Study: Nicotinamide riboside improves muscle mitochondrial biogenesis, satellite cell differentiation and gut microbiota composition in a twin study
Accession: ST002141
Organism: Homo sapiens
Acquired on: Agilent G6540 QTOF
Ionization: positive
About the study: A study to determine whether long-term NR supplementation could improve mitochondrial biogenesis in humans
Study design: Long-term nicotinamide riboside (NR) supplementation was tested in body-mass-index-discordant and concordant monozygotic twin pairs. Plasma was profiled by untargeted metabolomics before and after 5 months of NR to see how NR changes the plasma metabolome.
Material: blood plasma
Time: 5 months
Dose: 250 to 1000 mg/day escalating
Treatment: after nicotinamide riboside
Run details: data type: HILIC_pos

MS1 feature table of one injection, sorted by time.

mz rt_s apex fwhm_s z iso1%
208.168 732 4.1e2 6 - -
230.175 733 6.6e2 12 - -
137.072 733 6.1e2 4 - -
213.197 733 6.2e2 5 - -
256.175 733 5.3e2 4 - -
708.510 733 4.9e2 13 - -
228.230 733 4.9e2 8 - -
199.180 733 4.9e2 6 - -
688.516 734 6.9e2 4 - -
197.128 734 4.9e2 17 - -
378.327 735 9.8e2 22 - -
138.100 735 7.6e2 5 - -
454.372 735 5.9e2 15 - -
312.162 735 5.9e2 3 - -
172.097 735 4.7e2 16 - -
223.989 735 4.2e2 9 - -
452.354 735 4.2e2 10 - -
251.250 735 3.9e2 5 - -
116.071 735 3.8e2 12 - -
178.122 735 6.6e2 4 - -
279.162 735 5.9e2 7 - -
183.148 735 4.0e2 5 - -
318.314 736 4.5e2 4 - -
352.324 736 4.4e2 9 - -
306.277 736 4.4e2 5 - -
150.075 736 4.4e2 7 - -
251.183 736 5.4e2 5 - -
388.253 736 4.4e2 9 - -
181.169 737 1.2e3 2 - -
243.208 737 7.5e2 10 - -
224.127 737 6.3e2 16 - -
364.306 737 4.5e2 8 - -
297.240 738 4.9e2 4 - -
211.174 738 4.8e2 6 - -
542.440 738 5.1e2 5 - -
208.170 738 4.6e2 11 - -
341.356 738 3.9e2 6 - -
227.173 739 2.2e3 10 - -
212.145 739 2.1e3 88 - -
279.158 739 6.6e2 13 - -
138.102 739 5.9e2 10 - -
396.325 739 3.8e2 4 - -
131.081 739 5.9e2 9 - -
224.176 739 5.0e2 8 - -
453.342 739 4.4e2 4 - -
340.283 739 4.1e2 7 - -
312.157 740 5.9e2 12 - -
184.143 740 5.5e2 10 - -
498.406 740 5.1e2 10 - -
123.055 740 4.3e2 12 - -
392.286 740 4.2e2 4 - -
210.158 741 5.8e2 4 - -
300.200 741 5.7e2 7 - -
336.274 741 3.9e2 4 - -
406.201 741 4.9e2 6 - -
126.109 741 4.6e2 12 - -
344.233 741 3.9e2 4 - -
356.316 741 3.9e2 9 - -
294.255 742 5.9e2 8 - -
266.106 742 3.8e2 8 - -
59.060 742 5.1e2 18 - -
408.329 743 4.9e2 6 - -
343.294 743 4.5e2 9 - -
645.498 743 4.5e2 23 - -
209.166 744 8.3e2 4 - -
169.132 744 4.7e2 16 - -
419.316 744 4.3e2 7 - -
346.130 744 4.1e2 4 - -
283.283 744 3.8e2 4 - -
174.127 744 5.9e2 7 - -
421.355 744 4.5e2 4 - -
352.317 744 4.3e2 4 - -
341.131 744 3.9e2 7 - -
400.308 744 3.9e2 8 - -
440.353 745 4.6e2 3 - -
410.348 746 7.3e2 7 - -
251.153 746 6.2e2 4 - -
300.203 746 6.2e2 6 - -
454.384 746 4.8e2 7 - -
673.533 746 4.7e2 15 - -
396.359 746 4.0e2 7 - -
326.307 746 4.0e2 5 - -
440.385 746 7.4e2 6 - -
89.060 747 6.7e2 7 - -
133.075 747 5.2e2 6 - -
498.398 747 4.8e2 2 - -
428.382 747 4.7e2 10 - -
124.039 748 4.1e2 15 - -
